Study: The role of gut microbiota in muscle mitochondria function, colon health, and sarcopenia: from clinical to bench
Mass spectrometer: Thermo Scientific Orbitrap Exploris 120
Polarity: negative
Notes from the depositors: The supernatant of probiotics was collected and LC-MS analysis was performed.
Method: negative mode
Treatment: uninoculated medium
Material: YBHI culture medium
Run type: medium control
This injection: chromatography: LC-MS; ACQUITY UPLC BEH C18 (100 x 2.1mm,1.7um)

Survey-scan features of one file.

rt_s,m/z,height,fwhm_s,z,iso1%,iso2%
139,411.2,2.5e6,7,-,-,-
139,346.1,2.3e6,3,-,-,-
139,147.0,2.1e6,3,-,-,-
139,105.0,1.5e6,3,-,-,-
139,174.1,1.4e6,3,1,15,-
139,192.0,6.6e5,4,-,-,-
139,144.1,6.1e5,3,-,-,-
139,278.1,5.8e5,3,-,-,-
139,382.1,5.2e5,2,-,-,-
139,447.2,5.1e5,4,-,-,-
139,271.1,4.5e5,5,-,-,-
139,219.1,2.6e5,3,-,-,-
139,595.4,1.6e5,7,-,-,-
140,160.1,1.2e6,5,-,-,-
140,350.2,1.2e6,6,1,22,-
140,254.1,8.3e5,4,-,-,-
140,474.2,3.1e5,5,-,-,-
140,248.1,3.0e5,3,-,-,-
141,151.1,8.0e5,5,-,-,-
141,343.1,6.4e5,3,-,-,-
141,657.4,2.1e5,4,-,-,-
141,137.1,2.1e5,2,-,-,-
141,295.1,2.1e5,4,-,-,-
142,653.4,2.3e6,3,1,34,-
142,643.4,1.3e6,3,1,34,-
142,528.3,1.2e6,3,-,-,-
142,389.2,1.1e6,3,-,-,-
142,199.1,1.1e6,4,-,-,-
142,170.1,9.9e5,3,-,-,-
142,403.3,5.8e5,4,-,-,-
142,562.3,5.3e5,3,1,29,-
142,505.2,4.5e5,3,-,-,-
142,504.3,3.6e5,7,-,-,-
142,463.3,3.3e5,3,-,-,-
142,691.3,3.2e5,3,-,-,-
142,749.4,2.2e5,5,-,-,-
142,282.1,1.7e5,6,-,-,-
142,487.2,1.2e6,3,1,29,-
142,461.2,9.8e5,3,1,18,-
142,536.3,8.0e5,3,1,25,-
142,399.2,7.8e5,6,1,27,-
142,457.2,7.2e5,4,-,-,-
142,404.2,7.0e5,3,-,-,-
142,548.3,5.6e5,5,-,-,-
142,664.3,5.5e5,2,1,25,-
142,541.1,5.2e5,3,-,-,-
142,200.1,4.6e5,4,-,-,-
142,608.2,4.5e5,5,-,-,-
142,169.1,4.2e5,7,-,-,-
142,495.2,3.9e5,3,-,-,-
142,651.3,3.7e5,4,-,-,-
142,167.1,3.4e5,5,-,-,-
142,510.3,2.8e5,15,-,-,-
142,675.3,2.8e5,4,-,-,-
142,437.2,2.7e5,6,-,-,-
142,100.0,2.7e5,4,-,-,-
142,157.1,2.4e5,3,-,-,-
142,513.2,2.3e5,5,-,-,-
142,444.2,2.3e5,5,-,-,-
142,436.1,2.1e5,5,-,-,-
142,419.2,2.1e5,10,-,-,-
142,598.3,2.1e5,3,-,-,-
142,610.3,2.1e5,3,-,-,-
142,604.3,2.0e5,4,-,-,-
142,226.1,2.0e5,5,-,-,-
142,685.3,2.0e5,5,-,-,-
142,273.1,1.6e5,3,-,-,-
143,634.3,2.7e6,4,1,36,-
143,544.3,2.2e6,3,-,-,-
143,546.3,1.7e6,3,1,31,-
143,639.3,1.4e6,3,-,-,-
143,511.2,8.2e5,3,-,-,-
143,671.3,7.8e5,3,1,24,-
143,448.1,7.6e5,4,-,-,-
143,475.2,6.6e5,6,1,36,-
143,515.2,4.7e5,2,-,-,-
143,613.4,4.4e5,5,1,36,-
143,106.0,4.2e5,3,-,-,-
143,624.3,2.6e5,5,-,-,-
143,319.1,2.5e5,7,-,-,-
143,112.0,2.3e5,5,-,-,-
143,360.2,2.3e5,13,-,-,-
143,661.3,2.1e5,4,-,-,-
143,618.3,1.9e5,4,-,-,-
144,348.1,2.2e6,4,-,-,-
144,188.1,2.1e6,5,-,-,-
144,625.3,1.1e6,3,1,61,25
144,629.4,1.0e6,3,1,26,-
144,375.2,8.1e5,4,-,-,-
144,606.2,5.0e5,7,1,33,-
144,564.3,4.1e5,3,-,-,-
144,650.3,2.2e5,2,-,-,-
144,433.2,2.0e5,3,-,-,-
144,346.1,2.5e6,3,-,-,-
144,242.1,2.5e6,3,-,-,-
144,390.1,1.0e6,5,-,-,-
144,599.3,5.3e5,3,-,-,-
144,659.3,4.2e5,3,-,-,-
144,212.1,3.2e5,7,-,-,-
145,173.1,2.9e6,3,-,-,-
145,156.1,9.8e5,3,-,-,-
145,603.4,3.6e5,3,-,-,-
145,435.2,3.1e5,11,-,-,-
145,270.1,3.0e5,6,-,-,-
145,195.1,2.7e5,3,-,-,-
145,532.3,2.6e5,17,-,-,-
145,352.2,2.5e5,7,-,-,-
145,663.3,2.4e5,5,-,-,-
145,336.2,2.1e5,6,-,-,-
145,573.4,1.9e5,3,-,-,-
145,617.4,1.8e5,3,-,-,-
145,109.0,1.7e5,8,-,-,-
145,126.1,1.7e5,9,-,-,-
145,379.2,1.5e5,6,-,-,-
145,538.3,1.4e5,3,-,-,-
145,391.2,2.9e6,7,1,19,-
145,177.0,2.0e6,14,-,-,-
145,376.2,1.5e6,4,-,-,-
145,405.2,9.9e5,5,1,18,-
145,590.3,8.8e5,3,1,29,-
145,415.3,7.4e5,9,-,-,-
145,275.1,6.6e5,8,-,-,-
145,534.3,6.3e5,3,1,30,-
145,673.4,6.1e5,5,1,43,-
145,105.0,4.6e5,3,-,-,-
145,493.3,2.8e5,3,-,-,-
145,225.1,2.5e5,5,-,-,-
145,593.3,2.2e5,3,-,-,-
146,600.2,1.9e6,4,1,32,-
146,272.2,1.2e6,5,1,15,-
146,514.3,1.1e6,3,-,-,-
146,320.2,7.4e5,3,-,-,-
146,487.2,6.2e5,5,-,-,-
146,504.3,5.8e5,6,-,-,-
146,266.1,1.7e5,7,-,-,-
147,124.0,2.3e5,17,-,-,-
147,477.2,1.0e6,3,-,-,-
147,318.1,8.2e5,11,-,-,-
147,263.1,7.0e5,5,-,-,-
147,500.3,6.8e5,5,-,-,-
147,669.3,5.2e5,3,-,-,-
147,473.2,3.9e5,5,-,-,-
147,633.4,3.9e5,9,-,-,-
147,309.1,2.8e5,5,-,-,-
147,210.1,2.4e5,12,-,-,-
147,271.1,2.4e5,7,-,-,-
147,566.3,2.2e5,5,-,-,-
147,637.3,2.2e5,4,-,-,-
147,699.4,2.0e5,3,-,-,-
147,569.3,1.7e5,5,-,-,-
147,418.2,1.4e5,5,-,-,-
148,687.3,1.4e6,4,1,30,13
148,519.3,1.0e6,3,-,-,-
148,170.1,6.4e5,3,-,-,-
148,199.1,5.7e5,5,-,-,-
148,304.1,5.4e5,7,-,-,-
148,290.1,4.7e5,5,-,-,-
148,774.4,3.9e5,3,-,-,-
148,604.3,3.4e5,6,-,-,-
148,677.3,3.4e5,3,1,51,-
148,619.3,3.3e5,5,-,-,-
148,200.1,3.2e5,5,-,-,-
148,258.1,3.0e5,2,-,-,-
148,211.1,2.3e5,5,-,-,-
148,497.3,1.5e5,5,-,-,-
149,585.3,5.1e5,4,-,-,-
149,184.1,2.8e6,5,-,-,-
149,214.1,1.8e6,5,-,-,-
149,245.1,1.3e6,9,-,-,-
149,196.1,9.0e5,6,-,-,-
149,503.3,7.0e5,4,-,-,-
149,419.2,4.2e5,3,-,-,-
149,772.4,3.8e5,5,1,49,-
149,285.2,2.7e5,3,-,-,-
149,645.3,2.0e5,3,-,-,-
149,319.2,1.6e5,7,-,-,-
149,226.1,1.5e5,6,-,-,-
149,509.3,1.4e5,6,-,-,-
150,332.1,2.2e6,3,-,-,-
150,570.3,1.7e6,3,-,-,-
150,554.3,1.5e6,5,1,34,15
150,371.2,1.4e6,6,1,21,-
150,380.2,1.2e6,5,-,-,-
150,715.4,1.0e6,3,1,41,-
150,560.2,9.5e5,3,1,36,-
150,224.1,9.0e5,4,-,-,-
150,479.2,9.0e5,4,-,-,-
150,381.1,8.4e5,6,-,-,-
150,306.1,5.9e5,7,-,-,-
150,574.3,5.0e5,5,1,44,-
150,662.3,4.0e5,3,-,-,-
150,657.3,4.0e5,5,-,-,-
150,655.3,3.5e5,5,-,-,-
150,602.3,3.3e5,4,-,-,-
150,669.4,3.2e5,3,-,-,-
150,513.3,2.8e5,3,-,-,-
150,308.1,2.2e5,6,-,-,-
151,611.3,2.1e6,4,1,36,-
151,274.1,1.6e6,3,-,-,-
151,334.1,6.6e5,8,-,-,-
151,958.5,2.5e5,3,-,-,-
151,843.5,2.4e5,3,-,-,-
151,299.1,2.8e6,5,-,-,-
151,767.5,1.7e6,3,1,38,-
151,223.1,1.6e6,3,-,-,-
151,461.2,8.6e5,7,-,-,-
151,390.2,6.0e5,3,-,-,-
151,800.5,5.8e5,3,1,36,-
151,205.1,5.1e5,3,-,-,-
151,579.3,3.5e5,3,-,-,-
151,446.2,1.7e5,7,-,-,-
152,88.0,1.9e6,8,-,-,-
152,307.1,1.9e6,8,-,-,-
152,255.1,1.3e6,4,-,-,-
152,726.4,1.1e6,3,1,29,-
152,563.3,1.0e6,3,1,35,30
152,696.4,8.3e5,6,1,39,-
152,260.1,6.9e5,3,-,-,-
152,675.3,2.2e5,4,-,-,-
152,465.2,2.2e5,3,-,-,-
152,789.4,1.7e5,5,-,-,-
152,784.4,1.6e5,4,-,-,-
153,576.3,1.6e6,4,-,-,-
153,527.3,3.7e5,3,-,-,-
153,146.0,2.7e5,4,-,-,-
153,425.2,5.5e5,4,-,-,-
153,73.0,5.4e5,17,-,-,-
153,659.3,5.0e5,6,-,-,-
153,588.3,3.8e5,7,-,-,-
153,505.2,2.9e5,5,-,-,-
153,754.4,1.9e5,3,-,-,-
154,336.2,1.5e6,5,1,27,-
154,514.3,1.4e6,3,1,29,-
154,348.1,9.0e5,3,-,-,-
154,359.1,8.7e5,5,-,-,-
154,414.2,8.1e5,6,-,-,-
154,682.4,5.4e5,3,-,-,-
154,256.1,4.8e5,5,-,-,-
154,492.2,3.9e5,4,-,-,-
154,95.0,3.5e5,8,-,-,-
154,293.2,2.1e5,10,-,-,-
154,764.5,1.8e5,5,-,-,-
154,277.1,1.5e5,4,-,-,-
154,670.4,1.4e5,3,-,-,-
155,568.3,1.6e6,3,1,32,-
155,597.3,3.3e5,5,-,-,-
155,265.1,3.1e5,3,-,-,-
155,797.5,2.9e5,7,-,-,-
155,162.0,2.2e5,7,-,-,-
155,704.4,2.2e5,5,-,-,-
155,550.3,2.1e5,4,-,-,-
155,300.2,1.9e6,5,-,-,-
155,503.3,1.4e6,3,1,29,-
155,269.1,1.1e6,13,-,-,-
155,219.1,7.8e5,3,-,-,-
155,498.3,5.9e5,3,-,-,-
155,267.1,2.5e5,6,-,-,-
155,713.4,2.4e5,2,-,-,-
156,387.2,3.0e6,5,1,19,-
156,506.3,2.4e6,8,1,29,-
156,380.2,2.1e6,7,-,-,-
156,511.3,1.9e6,3,-,-,-
156,466.2,1.6e6,4,-,-,-
156,289.1,1.4e6,5,-,-,-
156,545.3,1.2e6,4,-,-,-
156,423.2,1.1e6,7,-,-,-
156,512.3,1.1e6,4,-,-,-
156,607.3,9.2e5,3,-,-,-
156,577.3,8.6e5,7,-,-,-
156,571.3,8.6e5,3,-,-,-
156,572.3,8.3e5,3,-,-,-
156,338.2,7.4e5,10,-,-,-
156,246.1,6.7e5,4,-,-,-
156,371.1,6.1e5,4,-,-,-
156,409.2,5.5e5,10,-,-,-
157,351.1,1.2e6,5,-,-,-
157,740.4,9.2e5,3,-,-,-
157,676.4,7.9e5,3,-,-,-
157,488.2,4.7e5,5,-,-,-
157,558.3,4.2e5,5,-,-,-
157,143.1,3.0e6,9,-,-,-
157,275.1,3.0e6,3,-,-,-
157,72.0,2.6e6,3,-,-,-
157,103.0,1.4e6,4,-,-,-
157,229.1,1.3e6,5,-,-,-
157,404.2,9.2e5,3,-,-,-
157,450.2,7.8e5,3,1,47,-
157,191.0,7.3e5,7,-,-,-
157,378.1,6.7e5,3,-,-,-
157,455.2,6.1e5,3,-,-,-
157,273.2,4.4e5,4,-,-,-
157,125.0,3.4e5,7,-,-,-
157,263.9,3.2e5,7,-,-,-
158,471.2,2.0e6,3,1,31,-
158,469.3,2.0e6,3,-,-,-
158,190.1,1.9e6,4,-,-,-
158,452.2,1.5e6,6,1,20,-
158,192.1,1.3e6,4,-,-,-
158,601.3,7.5e5,3,-,-,-
158,283.3,4.7e5,21,-,-,-
158,587.3,4.4e5,5,-,-,-
158,115.0,3.1e5,7,-,-,-
159,235.1,2.7e6,3,-,-,-
159,290.1,2.0e6,4,-,-,-
159,600.2,1.8e6,4,1,60,-
159,487.2,1.2e6,7,-,-,-
159,262.1,9.5e5,4,-,-,-
159,417.2,2.6e6,7,-,-,-
159,253.1,2.0e6,4,-,-,-
159,377.2,1.5e6,7,-,-,-
159,526.3,1.4e6,5,1,26,-
159,509.2,1.2e6,3,-,-,-
159,255.2,7.2e5,23,-,-,-
159,129.1,6.8e5,4,-,-,-
160,393.2,2.9e6,4,-,-,-
160,461.2,2.7e6,3,1,23,-
160,415.2,2.5e6,7,1,20,-
160,389.2,2.4e6,3,-,-,-
160,374.1,2.2e6,3,-,-,-
160,356.1,1.9e6,7,-,-,-
160,263.1,1.7e6,3,-,-,-
160,477.3,1.7e6,2,1,21,-
160,454.3,1.6e6,6,-,-,-
160,352.1,1.5e6,5,-,-,-
160,486.2,1.5e6,4,-,-,-
160,580.3,1.4e6,3,-,-,-
160,439.2,1.2e6,3,-,-,-
160,309.2,8.3e5,6,-,-,-
160,445.2,8.1e5,8,-,-,-
160,556.3,7.2e5,9,-,-,-
160,508.3,6.7e5,9,-,-,-
160,406.2,6.7e5,4,-,-,-
160,74.0,6.4e5,11,-,-,-
160,240.1,5.7e5,5,-,-,-
160,153.0,3.7e5,9,-,-,-
161,241.1,2.5e6,3,-,-,-
161,158.1,2.1e6,5,-,-,-
161,482.3,1.9e6,3,-,-,-
161,133.1,1.7e6,5,-,-,-
161,468.2,1.7e6,3,-,-,-
161,763.5,1.6e6,5,1,33,-
161,500.2,1.6e6,4,-,-,-
161,155.1,1.4e6,3,-,-,-
161,510.2,6.6e5,5,-,-,-
161,520.3,6.2e5,5,-,-,-
161,157.1,1.2e6,4,-,-,-
161,244.0,4.2e5,7,-,-,-
162,405.2,2.7e6,5,-,-,-
162,442.2,1.4e6,3,-,-,-
162,476.3,1.1e6,5,-,-,-
162,550.3,9.6e5,3,-,-,-
162,470.2,8.7e5,7,-,-,-
162,631.3,7.9e5,5,-,-,-
162,523.2,4.5e5,3,-,-,-
163,205.1,2.2e6,5,-,-,-
163,277.1,1.8e6,3,-,-,-
163,546.3,1.6e6,3,-,-,-
163,399.2,1.2e6,5,-,-,-
163,518.2,7.5e5,5,-,-,-
163,573.3,6.8e5,7,-,-,-
163,181.1,5.8e5,3,-,-,-
163,678.4,3.9e5,4,-,-,-
163,524.2,3.8e5,3,-,-,-
163,437.3,1.5e6,9,1,46,-
163,250.1,1.5e6,3,-,-,-
163,360.1,9.2e5,3,-,-,-
163,657.2,4.2e5,2,-,-,-
163,76.3,3.6e5,6,-,-,-
163,271.2,3.1e5,7,-,-,-
164,247.1,2.0e6,3,-,-,-
164,699.4,2.2e5,5,-,-,-
165,176.1,1.6e6,3,-,-,-
165,503.3,3.6e5,7,-,-,-
165,134.0,3.4e5,7,-,-,-
165,540.3,3.4e5,5,-,-,-
165,628.3,1.9e5,3,-,-,-
166,366.2,1.9e6,3,-,-,-
166,268.2,1.6e6,3,-,-,-
166,320.1,8.5e5,5,-,-,-
166,247.2,8.2e5,3,-,-,-
166,260.1,7.9e5,4,-,-,-
166,338.1,6.5e5,3,-,-,-
166,103.0,4.8e5,7,-,-,-
166,340.1,1.7e5,4,-,-,-
166,829.4,1.7e5,3,-,-,-
167,88.0,2.4e6,3,-,-,-
167,261.1,2.3e6,3,1,14,-
167,373.2,1.6e6,4,-,-,-
167,480.3,1.3e6,3,1,22,-
167,447.2,1.1e6,5,-,-,-
167,377.2,1.0e6,3,-,-,-
167,407.2,1.0e6,3,-,-,-
167,601.4,8.1e5,3,-,-,-
167,316.1,7.5e5,3,-,-,-
167,233.9,6.3e5,4,-,-,-
167,491.2,4.4e5,3,-,-,-
167,423.2,4.3e5,3,-,-,-
167,402.2,4.1e5,3,-,-,-
167,446.2,3.9e5,3,-,-,-
167,351.2,3.9e5,3,-,-,-
